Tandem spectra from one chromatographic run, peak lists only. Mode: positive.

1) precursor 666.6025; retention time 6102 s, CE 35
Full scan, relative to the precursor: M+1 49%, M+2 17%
649.598	100
582.410	65
648.649	63
596.566	20
382.327	19
286.257	10
389.248	8
336.176	8
583.411	8
384.455	7
620.725	7
410.333	6
402.253	5
333.274	5
621.482	5
371.241	4
611.189	4
545.371	3
493.196	3
403.427	3
623.200	3
413.484	3
507.527	2
339.349	2
495.240	2
535.439	2
635.446	2
469.521	2
483.243	2
227.042	2
373.308	2
453.489	2
595.322	2
554.429	2

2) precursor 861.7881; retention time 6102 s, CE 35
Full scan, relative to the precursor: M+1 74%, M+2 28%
373.387	100
625.474	64
843.369	49
371.071	19
374.320	18
817.471	14
818.764	12
664.668	12
583.573	11
799.600	11
608.171	11
703.687	11
719.755	10
789.638	10
800.706	9
665.864	9
806.725	9
565.651	9
679.772	8
827.787	8
372.722	8
826.011	8
816.081	8
681.692	8
782.182	7
496.281	7
807.653	7
649.604	7
829.280	6
358.708	6
609.863	5
742.998	5
505.262	5
498.733	5
497.563	5
559.485	5

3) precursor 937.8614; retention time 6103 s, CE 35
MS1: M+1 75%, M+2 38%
418.213	100
417.140	76
431.064	47
432.114	41
686.674	34
419.321	30
687.589	16
921.593	15
435.328	15
460.307	10
685.619	10
669.792	9
436.140	7
434.275	6
415.212	6
731.069	6
922.483	6
448.549	6
716.036	6
379.278	5
433.243	5
659.596	5
805.902	5
555.602	5
877.610	5
499.122	4
467.390	4
854.531	4
818.281	4
671.771	4
883.601	4
879.363	4
597.344	4
754.896	4
761.509	3
511.198	3

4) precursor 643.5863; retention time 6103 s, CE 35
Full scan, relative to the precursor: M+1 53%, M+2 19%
626.584	100
334.255	30
523.124	18
595.162	16
577.201	15
464.289	15
530.316	12
609.623	10
612.637	10
581.346	9
627.503	9
531.161	9
333.652	8
374.232	8
566.957	8
373.224	8
235.857	8
541.144	8
412.150	8
417.142	7
515.444	7
460.420	7
375.178	7
519.595	7
603.209	7
570.462	6
507.196	6
310.940	6
386.748	6
601.327	6
402.319	6
508.668	6
571.399	6
587.031	6
617.617	5
266.091	5

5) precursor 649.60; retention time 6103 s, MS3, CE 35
384.330	100
357.607	83
631.134	58
385.316	45
617.595	40
251.296	40
532.406	39
631.795	35
494.582	32
564.703	31
621.792	29
480.616	27
452.659	24
365.377	24
633.883	23
537.460	19
479.281	18
261.205	17
495.529	16
569.082	16
497.479	14
593.947	13
323.315	13
596.241	12
481.340	11
569.689	11
579.164	11
286.312	9
439.440	9
343.071	9
327.385	8
389.395	8
203.033	7
550.378	7
493.475	6

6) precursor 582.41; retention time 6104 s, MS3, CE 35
511.468	100
217.013	81
564.578	68
429.625	60
501.182	57
235.094	45
371.325	36
493.342	29
499.337	25
410.324	23
331.375	23
382.896	11

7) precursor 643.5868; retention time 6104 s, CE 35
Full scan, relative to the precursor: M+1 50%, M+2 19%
625.499	100
530.442	75
463.215	65
626.430	45
381.040	31
558.370	28
544.557	26
481.470	18
455.220	15
513.272	14
607.940	12
529.331	12
372.064	10
533.473	10
549.236	9
616.589	9
417.348	9
381.744	8
519.454	8
442.231	7
567.663	7
399.432	7
506.267	7
262.995	7
612.395	7
599.356	7
356.131	7
272.305	7
611.216	6
345.159	6
638.494	6
325.198	6
504.238	6
449.193	6
573.491	6
585.504	6

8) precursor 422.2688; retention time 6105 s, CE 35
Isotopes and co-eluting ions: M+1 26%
274.220	100
366.335	59
309.288	38
337.168	30
298.147	14
300.321	11
338.283	10
286.259	6
319.196	5
352.228	5
340.382	5
281.127	4
354.296	4
215.078	3
187.117	3
248.070	3
161.117	3
184.998	3
392.467	3
239.227	3
295.195	2
311.388	2
267.186	2
201.165	2
404.268	2
206.082	2
272.245	2
211.024	2
140.177	2

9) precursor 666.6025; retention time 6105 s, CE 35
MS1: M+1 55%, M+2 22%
582.363	100
649.495	94
382.432	41
596.329	34
648.577	31
286.305	15
609.336	15
583.452	14
511.462	13
631.577	13
383.456	12
389.286	12
650.145	11
594.386	10
659.498	9
639.463	9
623.425	8
597.314	7
291.259	7
339.684	7
495.442	6
469.890	6
407.014	6
410.425	6
554.574	5
397.276	5
445.419	5
618.245	5
621.458	5
636.275	5
361.277	5
384.359	5
499.461	4
509.402	4
385.351	4
502.105	4

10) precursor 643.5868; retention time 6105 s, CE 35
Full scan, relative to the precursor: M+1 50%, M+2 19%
626.357	100
627.651	64
595.347	24
573.642	18
600.326	17
608.648	15
602.636	15
357.123	14
476.934	14
375.694	14
514.685	12
571.446	11
566.060	11
599.505	11
496.071	10
373.154	10
612.698	10
464.209	10
365.314	10
547.761	10
494.036	8
533.754	8
543.295	8
520.309	8
594.209	8
334.031	8
361.322	8
435.411	8
445.544	7
505.140	7
598.211	7
291.122	7
532.680	7
227.184	6
433.339	6
288.142	6

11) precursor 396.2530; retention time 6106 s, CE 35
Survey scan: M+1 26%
313.294	100
311.277	63
283.247	53
135.022	28
187.039	22
175.122	21
274.300	17
173.039	16
201.096	15
229.215	14
161.069	14
293.254	14
378.404	14
189.087	11
349.365	10
185.146	10
366.450	9
269.086	9
199.146	8
156.995	8
215.053	7
239.259	7
243.022	7
227.167	7
222.026	7
148.875	7
314.292	6
368.361	6
237.014	6
197.054	6
163.074	5
377.202	5
253.238	4
211.235	4
142.913	4
217.164	4

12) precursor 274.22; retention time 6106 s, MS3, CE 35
161.175	100
194.155	76
111.896	59
188.841	38
163.204	37
218.152	26
85.892	21
232.244	20
180.114	18
170.998	15
83.839	13
105.107	7
132.759	5
249.572	5
78.800	3
192.109	3

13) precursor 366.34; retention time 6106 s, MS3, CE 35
218.041	100
253.212	49
281.320	32
112.215	27
195.306	18
225.177	15
300.344	11
227.092	11
274.049	11
286.303	10
243.578	5
134.063	4
134.806	4

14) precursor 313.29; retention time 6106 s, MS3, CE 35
285.421	100
135.020	83
229.225	49
295.191	43
161.168	43
173.097	41
189.005	39
217.033	39
157.020	37
169.977	36
237.231	30
187.080	28
267.370	25
241.188	23
121.164	22
213.256	20
183.167	20
197.172	19
103.087	18
199.108	16
175.007	13
145.025	12
265.043	11
231.352	11
158.918	11
188.097	10
162.923	9
193.631	8

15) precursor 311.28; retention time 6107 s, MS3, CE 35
293.159	100
263.340	88
223.072	86
201.293	76
173.123	46
282.980	29
269.160	24
149.072	15
211.210	15
252.695	13
241.120	12
193.280	12
251.456	12
109.085	11
80.612	10
229.047	10
123.168	9
203.169	6
199.342	5
212.761	4
187.043	3

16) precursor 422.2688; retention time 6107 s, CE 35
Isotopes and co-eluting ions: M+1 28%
274.335	100
366.355	41
309.269	24
337.268	23
298.143	13
352.354	10
354.288	8
300.248	8
319.274	6
286.211	5
260.309	5
338.225	5
312.300	3
281.213	3
187.190	3
218.222	2
161.060	2
140.064	2
185.163	2
295.327	2
213.107	2
392.416	2

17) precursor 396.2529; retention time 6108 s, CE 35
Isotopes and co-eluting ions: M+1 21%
313.190	100
283.274	60
311.178	59
135.017	31
161.075	30
274.189	21
175.112	21
293.295	16
186.922	14
378.374	12
217.197	9
236.237	9
215.138	8
131.042	8
173.097	7
295.135	7
201.106	6
185.000	6
227.104	5
269.219	5
139.944	5
225.098	5
286.081	4
340.378	4
243.144	4
366.346	4
257.316	4
211.115	4
144.989	4
189.166	4
149.082	4
253.259	3
298.229	3
170.995	3
163.092	3
251.076	3

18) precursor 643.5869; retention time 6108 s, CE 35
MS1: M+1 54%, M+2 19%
626.351	100
627.420	21
464.488	18
609.483	14
613.428	12
438.329	8
503.288	8
612.487	8
533.027	7
559.052	7
559.719	6
372.815	6
417.290	6
598.752	6
531.442	6
584.430	6
541.523	5
597.808	5
529.425	5
481.257	5
506.261	4
437.426	4
433.844	4
461.484	4
562.013	4
475.246	4
495.260	4
602.414	4
558.088	3
190.886	3
334.109	3
496.336	3
289.316	3
443.862	3
484.269	3
522.315	3

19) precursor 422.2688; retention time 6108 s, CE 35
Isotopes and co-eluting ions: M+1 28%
274.257	100
366.284	40
275.237	37
309.164	34
337.206	22
367.263	21
298.140	18
338.261	15
310.267	11
300.260	10
286.197	8
354.369	7
299.225	6
319.190	6
352.316	6
260.262	5
287.348	4
355.330	4
213.248	3
339.270	3
312.232	3
218.034	3
187.189	3
161.055	3
185.066	3
140.047	3
353.329	3
301.272	3
134.897	3
281.271	3
295.197	2
392.372	2
201.040	2
189.067	2
215.233	2
253.218	2

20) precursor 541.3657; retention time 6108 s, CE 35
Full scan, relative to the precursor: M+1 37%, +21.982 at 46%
411.350	100
523.349	86
509.356	40
522.509	28
510.196	17
524.230	13
495.435	13
389.121	10
327.238	9
492.431	8
497.551	4
281.336	4
479.409	4
496.508	4
483.390	4
239.169	3
257.071	3
455.350	3
469.486	3
437.143	3
315.293	3
361.283	2
431.246	2
174.048	2
504.838	2
249.125	2

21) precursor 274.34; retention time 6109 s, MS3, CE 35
161.109	100
111.999	76
85.919	51
194.099	39
189.033	28
171.016	12
83.849	12
139.967	4
162.825	3
206.498	3

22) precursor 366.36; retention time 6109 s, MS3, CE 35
218.177	100
281.161	68
253.007	38
112.013	20
227.110	14
195.279	12
204.089	12
251.141	11
139.854	9
151.131	7
285.942	6
148.983	6
225.445	4
231.306	3

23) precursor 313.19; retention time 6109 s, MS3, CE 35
269.110	100
161.073	84
254.236	69
108.976	59
201.066	53
295.324	51
249.497	30
145.136	27
147.167	24
120.772	19
172.959	14
203.335	12
285.283	8

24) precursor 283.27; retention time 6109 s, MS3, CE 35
253.392	100
135.190	78
186.977	69
201.084	47
157.036	46
171.150	33
159.029	30
264.909	28
215.225	27
225.052	26
160.755	25
143.050	20
217.213	15
148.847	13
133.334	12
184.789	4

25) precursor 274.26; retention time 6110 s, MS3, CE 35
161.034	100
111.921	75
189.115	36
86.030	31
194.099	30
83.955	11
192.066	9
163.166	5
170.832	5
256.427	4
118.986	4
104.821	4
218.354	3
180.057	3
206.230	2

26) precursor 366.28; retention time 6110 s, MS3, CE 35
218.224	100
281.162	37
253.084	25
227.159	9
187.127	9
283.096	8
139.920	5
111.981	5
297.976	5
263.318	5
255.209	5
197.012	4
158.858	4
169.245	4
286.289	4
336.268	4
254.396	3
192.327	3
284.234	3
160.936	3
239.204	2
225.315	2
204.063	2

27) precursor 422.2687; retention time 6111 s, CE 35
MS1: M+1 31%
274.314	100
366.218	41
309.194	29
337.217	24
298.193	15
354.273	7
286.145	7
352.222	7
260.288	6
300.195	5
340.365	4
319.288	4
161.156	3
338.292	3
213.147	3
201.079	2
211.007	2
189.191	2

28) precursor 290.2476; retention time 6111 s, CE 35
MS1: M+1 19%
111.933	100
177.217	21
140.044	18
205.177	16
86.068	11
135.046	11
121.001	9
241.147	6
187.179	5
154.086	5
194.140	4
145.156	3
131.104	3
162.895	3
94.896	3
262.272	3
234.257	2
106.946	2
92.934	2

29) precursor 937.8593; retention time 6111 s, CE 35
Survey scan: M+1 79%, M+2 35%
417.160	100
625.486	79
431.199	62
642.788	33
661.626	33
777.417	28
754.651	21
580.559	19
414.160	19
863.667	19
742.553	18
679.529	17
433.505	17
541.407	17
705.962	15
309.989	15
435.433	15
761.138	14
627.437	13
472.288	13
893.604	12
842.919	12
373.310	12
751.477	12
659.682	12
465.226	11
919.675	10
684.618	10
441.459	10
371.399	10
727.961	10
719.603	9
511.687	8
516.392	8
731.282	8
467.542	8

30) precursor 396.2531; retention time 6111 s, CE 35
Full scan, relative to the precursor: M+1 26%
313.279	100
311.233	95
283.229	51
135.038	40
160.995	37
293.143	21
200.831	19
187.079	18
175.125	16
274.264	14
378.286	13
236.248	12
269.098	12
185.140	12
366.337	12
267.265	12
368.352	9
199.107	9
215.125	9
188.979	8
281.229	8
349.306	7
171.126	7
263.115	7
172.983	6
211.107	6
253.118	6
229.119	6
243.187	5
182.912	4
213.253	4
222.143	4
205.139	4
157.125	4
178.192	4
203.051	4

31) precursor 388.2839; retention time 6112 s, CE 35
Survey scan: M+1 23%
315.213	100
266.228	96
371.351	65
358.423	48
305.271	41
134.979	37
297.321	12
177.039	9
287.173	9
279.237	8
353.184	5
146.948	5
303.259	5
258.320	5
314.161	4
299.237	4
169.069	4
130.960	4
189.186	4
289.267	3
170.085	3
356.766	3
294.266	3
203.005	3
215.157	3
271.045	3
282.699	3
269.230	3
174.977	3
352.138	2
318.890	2
325.268	2
171.192	2
158.947	2
280.323	2
311.353	2

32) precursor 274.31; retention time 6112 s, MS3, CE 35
161.085	100
112.036	46
189.127	37
194.164	37
85.905	36
83.936	6
118.971	5
256.220	5
205.969	4
171.106	4
180.229	3
218.137	2
187.105	2

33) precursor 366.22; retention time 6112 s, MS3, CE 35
218.107	100
281.062	59
253.172	25
227.186	19
338.433	11
111.887	10
239.204	9
203.980	7
286.261	5
225.398	3
244.348	2
348.334	2

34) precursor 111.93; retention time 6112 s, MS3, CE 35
68.841	100
83.966	34

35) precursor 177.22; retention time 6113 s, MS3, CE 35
120.992	100
135.070	48
106.951	41
93.086	8
108.902	6
95.124	4

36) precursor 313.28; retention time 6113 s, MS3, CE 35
200.962	100
295.221	80
187.051	65
163.075	58
185.137	48
197.166	48
172.889	32
267.319	28
161.043	22
151.048	21
135.143	19
265.256	17
175.012	13
156.937	11
145.023	8
149.064	8
189.050	8
271.299	8
144.136	6
179.163	6
285.474	6
183.054	6
215.147	4
158.802	4

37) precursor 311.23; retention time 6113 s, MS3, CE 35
283.291	100
263.194	96
293.315	65
227.330	62
201.270	61
187.167	57
213.180	36
195.519	34
181.233	22
144.865	21
223.151	20
199.137	19
253.258	18
255.296	18
135.224	14
265.293	14
228.979	13
215.163	12
185.302	11
211.067	9
122.942	8
281.233	8
194.815	7
183.133	7
137.150	6
203.389	6
192.771	4
267.310	4
269.353	4
224.970	3

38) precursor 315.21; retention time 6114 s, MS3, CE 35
175.151	100
229.068	30
144.963	25
287.620	18
189.251	17
269.379	17
198.999	13
215.005	13
157.103	12
172.930	10
267.287	9
186.964	9
237.416	8
177.127	7
148.864	6

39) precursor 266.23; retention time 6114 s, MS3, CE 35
118.980	100
193.282	40
151.002	33
175.057	30
224.344	28
97.101	20
81.001	17
212.443	8

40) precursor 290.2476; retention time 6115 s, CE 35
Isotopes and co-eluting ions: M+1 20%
112.029	100
177.149	16
140.043	16
121.023	11
85.996	10
205.175	9
187.193	7
94.933	5
234.265	5
154.061	4
135.056	3
123.080	3
144.996	3
220.132	2
163.087	2

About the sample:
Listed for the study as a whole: food metagenome, blank sample
MS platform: LTQ-FT (Thermo Fisher Scientific)
This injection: organism: food metagenome; food: Pork sausage Vienna
Project: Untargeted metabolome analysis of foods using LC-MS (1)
